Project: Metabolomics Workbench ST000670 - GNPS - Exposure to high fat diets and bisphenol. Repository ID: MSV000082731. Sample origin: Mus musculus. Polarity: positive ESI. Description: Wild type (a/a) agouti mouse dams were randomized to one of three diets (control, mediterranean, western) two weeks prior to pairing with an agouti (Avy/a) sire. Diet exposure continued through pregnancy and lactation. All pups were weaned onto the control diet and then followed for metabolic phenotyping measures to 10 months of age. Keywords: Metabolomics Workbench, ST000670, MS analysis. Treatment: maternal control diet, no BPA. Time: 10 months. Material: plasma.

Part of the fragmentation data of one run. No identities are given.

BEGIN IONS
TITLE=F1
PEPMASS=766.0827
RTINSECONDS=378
623.5020 100
764.5227 53
625.5087 25
624.5060 17
579.5330 15
580.5365 8
761.5759 4
END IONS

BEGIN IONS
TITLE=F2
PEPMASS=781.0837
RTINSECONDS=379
579.5316 100
580.5374 90
184.0734 21
758.5682 15
759.5729 11
760.5735 10
722.4758 9
598.4863 8
721.4805 7
761.5744 5
END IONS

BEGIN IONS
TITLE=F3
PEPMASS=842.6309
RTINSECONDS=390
784.5829 100
842.6273 80
184.0727 26
787.5933 7
END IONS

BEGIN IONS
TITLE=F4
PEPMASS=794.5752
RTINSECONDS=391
746.5670 100
184.0728 58
785.5866 15
786.5889 12
784.5828 10
185.0756 8
625.5164 6
780.5496 6
787.5906 6
758.5623 5
END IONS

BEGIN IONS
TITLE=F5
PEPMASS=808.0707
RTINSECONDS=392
184.0731 100
805.9941 21
184.9601 7
124.9998 7
185.0662 6
185.1671 5
496.3381 5
END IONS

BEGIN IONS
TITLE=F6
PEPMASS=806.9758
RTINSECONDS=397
184.0735 100
796.5828 65
623.5001 5
747.4921 4
784.5881 4
END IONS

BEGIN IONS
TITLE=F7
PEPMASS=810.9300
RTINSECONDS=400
184.0737 100
185.0763 10
808.0038 6
END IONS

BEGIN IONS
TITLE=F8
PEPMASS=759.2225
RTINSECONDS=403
184.0736 100
744.5881 33
185.0764 10
END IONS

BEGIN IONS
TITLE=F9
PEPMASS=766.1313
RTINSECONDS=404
625.5195 100
184.0733 44
760.5831 20
END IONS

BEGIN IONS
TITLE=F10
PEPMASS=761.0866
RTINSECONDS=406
184.0733 100
185.0749 16
125.0003 13
184.9600 7
758.1533 7
759.1530 6
86.0978 6
184.8639 4
496.3399 4
END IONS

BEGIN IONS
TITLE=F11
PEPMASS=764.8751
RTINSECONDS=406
184.0730 100
185.0762 42
186.0772 39
187.0800 8
579.5320 6
END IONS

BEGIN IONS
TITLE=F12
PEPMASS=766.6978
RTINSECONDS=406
764.5938 100
625.5150 66
184.0721 26
763.5914 12
185.0760 6
186.0781 6
END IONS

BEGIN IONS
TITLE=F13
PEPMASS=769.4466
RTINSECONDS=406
760.5836 100
184.0732 52
761.5869 41
766.5619 10
625.5156 6
185.0760 4
END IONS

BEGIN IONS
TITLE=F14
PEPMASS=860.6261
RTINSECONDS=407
860.6144 100
798.5968 25
184.0728 21
760.5825 1
END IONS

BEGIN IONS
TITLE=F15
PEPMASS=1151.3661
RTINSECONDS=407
860.6134 100
782.5634 32
760.5821 27
184.0719 16
761.5848 7
783.5685 7
END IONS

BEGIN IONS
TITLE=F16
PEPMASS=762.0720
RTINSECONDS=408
184.0732 100
185.0760 31
124.9998 6
186.0775 5
END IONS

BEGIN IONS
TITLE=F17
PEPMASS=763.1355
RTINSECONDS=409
184.0735 100
185.0764 29
186.0775 16
761.5845 4
END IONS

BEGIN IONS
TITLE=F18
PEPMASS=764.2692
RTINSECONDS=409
184.0731 100
185.0762 39
186.0777 34
762.5901 34
579.5339 11
187.0804 7
END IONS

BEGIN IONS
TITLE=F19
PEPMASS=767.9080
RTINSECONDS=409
764.5935 100
184.0726 36
763.5909 23
627.5319 20
626.5232 9
186.0779 5
185.0759 5
END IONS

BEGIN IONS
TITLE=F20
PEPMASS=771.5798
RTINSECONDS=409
184.0727 100
760.5837 76
768.5851 45
767.5728 19
764.5948 18
761.5834 17
627.5330 16
723.4879 10
185.0749 10
626.5248 8
END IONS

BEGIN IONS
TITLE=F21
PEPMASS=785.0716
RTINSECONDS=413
184.0729 100
577.5171 73
718.5406 40
185.0759 9
END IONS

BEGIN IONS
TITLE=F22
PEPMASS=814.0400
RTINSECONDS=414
184.0735 100
810.5990 42
185.0766 22
186.0776 16
END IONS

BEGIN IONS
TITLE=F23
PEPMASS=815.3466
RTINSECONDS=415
813.6110 100
184.0736 27
185.0766 12
186.0781 11
END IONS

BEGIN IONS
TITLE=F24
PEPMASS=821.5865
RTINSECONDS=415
815.6195 100
810.6018 45
813.6135 36
184.0732 34
814.6165 28
811.6050 15
649.5182 7
185.0769 6
186.0792 5
773.5191 5
END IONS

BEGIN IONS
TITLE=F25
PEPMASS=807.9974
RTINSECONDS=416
789.6094 100
184.0735 69
787.6027 63
786.5997 50
788.6071 22
185.0763 13
749.5061 10
625.5137 8
186.0782 6
END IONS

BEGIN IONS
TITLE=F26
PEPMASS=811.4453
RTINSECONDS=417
184.0733 100
185.0759 28
809.0059 16
125.0002 5
184.9608 5
END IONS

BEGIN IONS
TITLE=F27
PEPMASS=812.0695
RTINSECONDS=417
184.0734 100
185.0764 22
END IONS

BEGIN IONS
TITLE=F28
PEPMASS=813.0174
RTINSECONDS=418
184.0736 100
185.0764 20
186.0776 7
END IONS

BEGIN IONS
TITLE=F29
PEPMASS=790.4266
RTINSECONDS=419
184.0735 100
788.6062 72
185.0765 41
186.0779 29
187.0806 5
END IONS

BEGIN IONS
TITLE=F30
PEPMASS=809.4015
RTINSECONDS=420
790.6119 100
184.0729 68
750.5123 20
786.6006 13
626.5206 13
185.0757 7
789.6072 6
788.6063 5
787.6038 5
604.5374 4
END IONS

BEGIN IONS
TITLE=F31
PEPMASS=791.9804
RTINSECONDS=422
771.6326 100
630.5426 61
771.5656 48
651.5316 42
184.0728 40
628.5373 12
629.5377 11
186.0768 11
185.0769 9
629.5876 7
END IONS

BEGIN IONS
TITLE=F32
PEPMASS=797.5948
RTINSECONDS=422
184.0730 100
786.5991 98
787.6026 28
791.6132 23
749.5088 14
792.5786 11
625.5151 10
651.5320 7
628.5345 7
185.0754 5
END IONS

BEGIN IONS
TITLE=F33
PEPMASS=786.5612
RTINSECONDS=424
184.0728 100
784.0812 25
124.9998 9
184.9592 8
184.8593 8
524.3694 8
185.0648 7
185.1667 6
END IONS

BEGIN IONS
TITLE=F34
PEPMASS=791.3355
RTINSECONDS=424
184.0732 100
786.5990 94
125.0004 5
524.3704 5
END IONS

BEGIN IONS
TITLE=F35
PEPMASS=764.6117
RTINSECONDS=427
764.6143 100
184.0728 22
752.5565 15
611.5391 11
579.5338 5
389.3051 3
364.2610 1
720.5917 1
END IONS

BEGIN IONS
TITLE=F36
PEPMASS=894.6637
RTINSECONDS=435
836.6168 100
858.5994 69
894.6667 18
799.5234 13
184.0731 13
675.5305 12
800.6188 6
822.6318 4
END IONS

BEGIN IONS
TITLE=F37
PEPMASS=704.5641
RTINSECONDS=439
563.5377 100
704.5573 86
605.3135 70
279.1143 63
223.0515 35
271.2047 17
335.1760 12
343.0851 11
297.1247 10
215.1428 8
END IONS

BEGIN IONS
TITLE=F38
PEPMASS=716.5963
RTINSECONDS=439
716.5932 100
563.5375 46
184.0726 40
704.5580 31
605.3146 5
END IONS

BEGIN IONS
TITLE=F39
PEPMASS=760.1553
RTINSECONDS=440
184.0734 100
579.5328 48
END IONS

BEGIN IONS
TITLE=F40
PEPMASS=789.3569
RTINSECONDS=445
184.0732 100
185.0758 28
787.0906 14
125.0000 5
184.9606 5
END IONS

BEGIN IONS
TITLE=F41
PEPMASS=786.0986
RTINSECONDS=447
184.0735 100
END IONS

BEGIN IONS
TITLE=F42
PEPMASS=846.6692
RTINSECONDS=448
788.6148 100
838.6292 34
184.0728 22
846.6654 22
END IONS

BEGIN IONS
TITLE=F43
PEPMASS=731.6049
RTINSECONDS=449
590.5590 100
589.5552 65
END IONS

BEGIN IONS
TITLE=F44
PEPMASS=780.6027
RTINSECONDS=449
639.5691 100
605.5483 52
746.5867 47
184.0731 6
END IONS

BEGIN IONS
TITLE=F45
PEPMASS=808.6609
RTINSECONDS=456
790.6562 100
628.6031 45
808.6620 43
184.0735 40
799.6696 29
262.2532 16
749.5088 12
610.5927 12
264.2685 10
625.5165 9
END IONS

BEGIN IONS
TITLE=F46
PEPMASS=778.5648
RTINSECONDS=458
778.5754 100
773.6492 40
387.2900 28
392.2929 13
637.5566 10
184.0735 10
510.2973 2
632.5704 2
END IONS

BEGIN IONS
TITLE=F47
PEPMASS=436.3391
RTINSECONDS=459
149.0229 100
436.3383 67
391.2837 48
279.1602 25
167.0325 18
261.1477 6
150.9135 4
END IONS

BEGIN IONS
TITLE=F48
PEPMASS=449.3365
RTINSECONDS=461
149.0230 100
391.2843 15
167.0329 11
279.1597 8
59.0615 5
END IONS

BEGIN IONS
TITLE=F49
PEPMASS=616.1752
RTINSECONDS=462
616.1738 100
149.0227 16
557.1642 12
391.2821 12
449.3375 7
167.0358 5
209.0866 4
279.1622 4
191.0657 2
498.1299 1
END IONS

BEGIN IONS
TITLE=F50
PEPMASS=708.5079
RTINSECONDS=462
708.5103 100
663.4531 74
685.4334 57
607.3896 32
495.2658 21
551.3288 20
665.5157 13
665.4592 6
439.2042 4
END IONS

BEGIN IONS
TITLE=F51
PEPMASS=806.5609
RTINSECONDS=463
806.5720 100
780.5881 64
184.0726 16
389.3046 16
639.5721 16
392.2929 6
665.5854 4
748.6199 3
END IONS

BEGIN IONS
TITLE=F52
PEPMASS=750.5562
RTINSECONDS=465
750.5599 100
686.4362 34
184.0732 20
686.5768 13
669.5488 13
88.1122 13
337.2717 11
617.1834 10
651.5338 9
185.0745 7
END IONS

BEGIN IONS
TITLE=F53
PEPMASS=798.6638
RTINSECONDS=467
790.6235 100
790.6689 94
184.0728 36
185.0769 7
787.6641 7
657.5806 4
186.0780 4
END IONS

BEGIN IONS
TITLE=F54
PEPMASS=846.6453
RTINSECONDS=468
184.0732 100
813.6804 83
846.6348 59
788.6681 29
788.6136 21
795.6718 6
END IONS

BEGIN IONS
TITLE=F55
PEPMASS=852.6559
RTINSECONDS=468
846.6321 100
184.0723 59
788.6674 42
788.6128 37
813.6766 22
793.5643 15
787.5569 9
846.7125 7
787.6613 4
END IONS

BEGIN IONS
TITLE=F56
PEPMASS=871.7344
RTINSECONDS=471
864.6456 100
813.6831 76
184.0732 26
871.7365 11
END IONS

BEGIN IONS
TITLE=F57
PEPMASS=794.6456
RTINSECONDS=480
791.6332 100
794.6373 25
184.0729 22
END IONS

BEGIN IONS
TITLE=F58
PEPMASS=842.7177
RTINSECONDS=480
824.6505 100
184.0727 45
END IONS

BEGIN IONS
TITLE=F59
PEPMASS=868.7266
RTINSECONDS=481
850.6620 100
810.5986 16
184.0724 15
842.6594 8
END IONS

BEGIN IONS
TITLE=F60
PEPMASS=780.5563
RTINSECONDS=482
758.5741 100
617.5854 54
780.5646 52
184.0731 18
END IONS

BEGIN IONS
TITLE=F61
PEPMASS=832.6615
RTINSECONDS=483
816.6471 100
832.6616 51
184.0736 28
END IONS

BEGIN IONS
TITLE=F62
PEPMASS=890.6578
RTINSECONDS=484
890.6608 100
846.6339 31
832.6608 30
684.6514 27
666.6378 18
816.6490 18
832.5814 17
184.0727 15
787.5579 13
788.6130 12
END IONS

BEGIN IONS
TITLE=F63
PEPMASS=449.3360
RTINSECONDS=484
413.2665 100
59.0633 29
449.3402 20
END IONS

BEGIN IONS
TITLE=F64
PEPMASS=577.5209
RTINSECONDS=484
577.5173 100
413.2654 77
449.3390 13
575.7050 12
449.3655 7
369.3524 5
506.3614 5
449.2870 5
264.2690 4
239.2409 3
END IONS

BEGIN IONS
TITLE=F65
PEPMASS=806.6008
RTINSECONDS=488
802.6849 100
184.0730 35
387.2876 10
420.3231 6
665.5821 4
END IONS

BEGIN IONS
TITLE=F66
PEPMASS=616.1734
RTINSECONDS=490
616.1751 100
603.5316 89
603.5852 22
515.4139 10
557.1622 8
603.4703 8
498.1413 6
329.2130 6
262.2523 6
265.2552 5
END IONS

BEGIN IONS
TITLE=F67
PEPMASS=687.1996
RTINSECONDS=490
628.6000 100
262.2533 38
646.6134 24
264.2680 19
616.1784 19
687.1967 12
610.5909 11
280.2614 6
603.5341 6
646.5386 5
END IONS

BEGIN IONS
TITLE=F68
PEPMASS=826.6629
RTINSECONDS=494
820.6644 100
826.6664 34
810.6057 14
184.0735 7
END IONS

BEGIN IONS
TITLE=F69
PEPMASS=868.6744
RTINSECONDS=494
868.6764 100
826.6645 45
820.6640 44
184.0729 21
810.6027 9
END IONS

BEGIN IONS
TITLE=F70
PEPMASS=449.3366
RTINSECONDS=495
413.2654 100
59.0625 96
449.3422 50
391.2835 30
149.0236 13
413.1805 7
189.0308 5
END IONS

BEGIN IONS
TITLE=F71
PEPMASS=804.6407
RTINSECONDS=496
760.5831 100
804.6447 43
184.0725 30
619.5988 15
669.5438 11
630.5775 4
745.4741 4
END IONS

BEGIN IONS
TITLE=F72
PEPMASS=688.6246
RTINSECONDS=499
666.6371 100
688.6147 85
648.6294 24
311.2954 15
662.6049 4
END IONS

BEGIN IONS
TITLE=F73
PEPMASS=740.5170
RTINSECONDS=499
688.6187 100
666.6396 37
648.6299 13
688.5151 10
282.2782 7
361.2726 5
END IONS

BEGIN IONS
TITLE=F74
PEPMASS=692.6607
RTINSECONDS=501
692.6633 100
616.6015 51
634.6111 16
250.2534 13
59.0628 11
634.5109 10
657.5742 8
598.5920 7
674.6412 6
577.5203 6
END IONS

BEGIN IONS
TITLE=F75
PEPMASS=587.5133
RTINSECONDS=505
413.2653 100
59.0630 22
587.5079 21
301.1407 10
END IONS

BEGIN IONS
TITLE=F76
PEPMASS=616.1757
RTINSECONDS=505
616.1751 100
413.2650 19
557.1636 11
587.5148 8
587.4288 6
587.4626 4
580.5381 4
498.1438 3
313.2802 3
314.2798 2
END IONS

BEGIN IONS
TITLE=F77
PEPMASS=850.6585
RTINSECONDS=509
802.6666 100
850.6618 79
184.0730 17
END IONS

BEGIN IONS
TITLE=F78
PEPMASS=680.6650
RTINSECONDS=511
670.6099 100
680.6654 58
59.0629 14
663.4537 7
END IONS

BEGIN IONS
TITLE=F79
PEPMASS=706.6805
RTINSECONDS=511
706.6804 100
579.5341 26
59.0626 21
670.6077 20
680.6644 18
631.6229 15
649.6295 6
264.2683 6
694.6301 4
630.6208 4
END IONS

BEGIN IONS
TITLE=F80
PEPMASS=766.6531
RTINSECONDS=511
706.6793 100
579.5303 14
670.6091 13
766.6603 11
493.3872 11
680.6572 10
467.3681 6
630.6100 6
631.6205 5
577.5168 5
END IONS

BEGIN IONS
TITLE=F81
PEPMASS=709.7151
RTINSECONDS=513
630.6149 100
709.7201 70
632.5672 58
264.2669 51
645.5975 46
648.6201 41
88.1135 31
604.6030 27
622.6108 24
612.6066 15
END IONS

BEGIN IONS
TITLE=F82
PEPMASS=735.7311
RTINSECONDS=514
735.7322 100
630.6177 60
709.7127 45
88.1135 37
648.6299 25
264.2703 19
604.6056 18
645.5989 14
184.0727 12
632.5657 12
END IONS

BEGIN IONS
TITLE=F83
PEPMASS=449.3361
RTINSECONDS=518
59.0626 100
449.3372 64
369.3501 23
369.2329 6
END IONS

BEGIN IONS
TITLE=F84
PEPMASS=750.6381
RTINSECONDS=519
727.5650 100
750.6385 20
703.5655 12
359.2191 8
END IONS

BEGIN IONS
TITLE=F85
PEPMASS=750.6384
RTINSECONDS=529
727.5639 100
750.6398 25
359.2186 9
END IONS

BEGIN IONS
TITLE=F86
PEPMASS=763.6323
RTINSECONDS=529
763.6255 100
750.6396 22
727.5613 21
750.5578 15
59.0623 8
184.0724 7
616.1726 6
369.3501 3
709.3694 2
359.2198 1
END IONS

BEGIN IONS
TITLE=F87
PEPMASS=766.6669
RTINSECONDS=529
766.6676 100
763.6267 78
88.1124 20
616.1774 6
727.5621 5
750.6389 5
184.0726 4
750.5599 4
END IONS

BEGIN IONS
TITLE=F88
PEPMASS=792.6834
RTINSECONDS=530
766.6694 100
792.6843 58
763.6232 25
88.1131 11
766.5953 10
310.3089 8
385.2721 4
END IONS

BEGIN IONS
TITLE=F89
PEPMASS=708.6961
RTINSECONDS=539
708.6970 100
673.6287 83
59.0626 14
632.6364 3
END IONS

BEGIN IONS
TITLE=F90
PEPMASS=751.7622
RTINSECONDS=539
708.6973 100
751.7667 28
710.3852 16
673.6291 10
102.1281 10
632.6310 8
711.3802 5
708.4990 4
708.6116 4
650.6407 4
END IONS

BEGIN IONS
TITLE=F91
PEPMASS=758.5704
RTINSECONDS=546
758.5690 100
647.4580 56
184.0728 26
441.2908 4
END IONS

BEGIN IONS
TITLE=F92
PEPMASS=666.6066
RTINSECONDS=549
666.6062 100
646.6502 70
264.2680 25
664.6561 14
648.6556 10
628.6370 9
369.3497 6
664.4557 5
647.5458 4
266.2763 4
END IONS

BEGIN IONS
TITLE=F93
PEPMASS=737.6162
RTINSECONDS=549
737.6104 100
696.6755 61
369.3513 49
678.6736 24
696.5999 20
666.6016 18
581.5432 12
696.5780 10
579.5295 9
666.6358 6
END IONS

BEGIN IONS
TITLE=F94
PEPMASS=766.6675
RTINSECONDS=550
737.5875 100
766.6642 60
88.1122 12
666.6022 10
184.0722 10
696.6799 10
737.7134 9
678.6668 9
369.3503 8
696.6501 8
END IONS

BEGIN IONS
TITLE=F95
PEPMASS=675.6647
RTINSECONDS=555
640.6266 100
360.3522 54
675.6656 15
END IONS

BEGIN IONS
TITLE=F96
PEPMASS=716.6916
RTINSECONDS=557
711.5664 100
716.6910 84
59.0626 36
703.6945 11
680.6205 8
343.2230 8
END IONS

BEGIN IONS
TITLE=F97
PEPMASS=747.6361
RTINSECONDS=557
716.6909 100
747.6384 37
711.5657 27
88.1127 5
59.0623 4
703.6893 4
END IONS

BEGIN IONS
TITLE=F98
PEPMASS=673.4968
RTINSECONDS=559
641.6313 100
664.6442 91
369.3527 69
671.5773 68
638.6178 39
358.3411 11
303.2300 9
636.6027 7
384.3358 6
147.1166 6
END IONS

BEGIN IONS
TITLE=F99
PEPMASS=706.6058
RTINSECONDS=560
369.3511 100
696.5923 75
367.3369 38
706.6066 15
681.6230 12
671.5779 10
311.2213 5
END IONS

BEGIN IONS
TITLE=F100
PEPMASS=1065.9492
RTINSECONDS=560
391.2846 100
640.6290 61
1065.9417 24
675.6666 24
369.3528 15
367.3365 12
149.0234 11
696.5938 9
279.1596 7
706.6180 5
END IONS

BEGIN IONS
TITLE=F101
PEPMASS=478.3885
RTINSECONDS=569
88.1133 100
413.2655 30
478.3884 25
END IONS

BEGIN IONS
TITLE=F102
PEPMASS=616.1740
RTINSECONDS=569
616.1770 100
478.3906 17
492.4044 17
557.1616 16
413.2708 9
307.1164 6
363.1707 4
475.3026 2
325.2151 2
301.1467 2
END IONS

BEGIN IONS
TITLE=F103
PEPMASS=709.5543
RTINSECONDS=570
709.5511 100
685.5501 51
369.3521 22
341.2084 8
295.2254 7
616.1755 6
370.3559 4
317.2083 4
277.2190 3
664.4608 3
END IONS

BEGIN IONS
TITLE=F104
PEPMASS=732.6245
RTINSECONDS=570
709.5502 100
369.3519 27
685.5552 24
709.6298 17
732.6292 16
708.6260 15
341.2103 10
370.3553 6
687.5737 4
END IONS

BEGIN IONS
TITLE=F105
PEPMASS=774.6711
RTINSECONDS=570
774.6743 100
745.6204 65
709.5507 33
88.1132 33
732.6318 18
732.5388 11
369.3510 11
685.5529 7
745.7172 7
184.0727 7
END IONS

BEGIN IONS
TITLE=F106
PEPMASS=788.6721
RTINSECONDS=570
788.6740 100
184.0731 96
774.6791 76
745.6285 33
601.5171 17
774.6113 15
709.5486 14
491.4102 11
732.6259 8
185.0760 8
END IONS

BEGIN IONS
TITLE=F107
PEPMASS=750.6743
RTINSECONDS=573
750.6719 100
721.6228 50
88.1125 25
721.4764 14
579.5309 2
END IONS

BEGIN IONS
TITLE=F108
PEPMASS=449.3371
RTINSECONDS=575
59.0628 100
429.3730 98
449.3422 81
369.3526 45
429.2368 27
165.0915 19
429.2537 12
279.0895 10
163.1115 7
219.1409 5
END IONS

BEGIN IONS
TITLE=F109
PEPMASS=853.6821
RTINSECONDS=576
838.6291 100
838.6877 48
817.6136 46
853.6796 34
812.6075 26
601.5150 18
184.0727 16
573.4938 13
808.5742 13
773.5535 12
END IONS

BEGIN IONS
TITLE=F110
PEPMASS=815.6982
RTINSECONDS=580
810.5994 100
815.6964 92
184.0729 29
END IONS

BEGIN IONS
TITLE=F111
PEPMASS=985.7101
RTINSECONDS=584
985.7100 100
963.7271 74
980.7597 14
655.4960 9
916.7405 7
291.2320 6
981.2741 4
END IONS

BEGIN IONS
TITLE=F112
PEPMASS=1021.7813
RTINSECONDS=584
985.7073 100
1021.7809 24
963.7271 17
985.8324 5
980.7527 4
END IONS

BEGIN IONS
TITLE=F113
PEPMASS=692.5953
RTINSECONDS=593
692.5962 100
391.2855 78
149.0238 63
492.3970 61
371.3552 53
492.4190 45
370.3580 45
369.3463 44
675.5790 43
632.1637 40
END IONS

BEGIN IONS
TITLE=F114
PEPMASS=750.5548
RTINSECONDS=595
369.3497 100
750.5508 72
723.6342 69
682.6061 54
367.3325 31
723.5024 28
88.1124 15
723.7138 11
287.2734 10
723.5760 7
END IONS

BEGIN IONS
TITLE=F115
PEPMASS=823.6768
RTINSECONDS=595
823.6770 100
547.4722 16
521.4564 11
573.4874 10
818.7191 7
519.4390 3
601.5168 3
575.5020 3
545.4566 2
569.4532 1
END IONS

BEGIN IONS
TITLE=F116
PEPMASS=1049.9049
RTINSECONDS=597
1049.8958 100
968.7650 31
184.0725 21
988.8131 10
647.5007 7
1031.8976 6
623.4974 5
769.6539 2
1046.5341 2
988.8918 1
END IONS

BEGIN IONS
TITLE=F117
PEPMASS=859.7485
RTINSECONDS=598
849.6940 100
859.7477 80
856.7361 70
559.4698 20
561.4844 19
59.0620 11
599.5025 11
839.7170 10
597.4863 9
585.4882 6
END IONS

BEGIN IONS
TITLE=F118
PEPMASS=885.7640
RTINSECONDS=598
885.7625 100
859.7483 25
849.6916 14
856.7381 14
59.0626 12
559.4716 3
561.4824 2
597.4894 2
599.4937 1
573.4946 1
END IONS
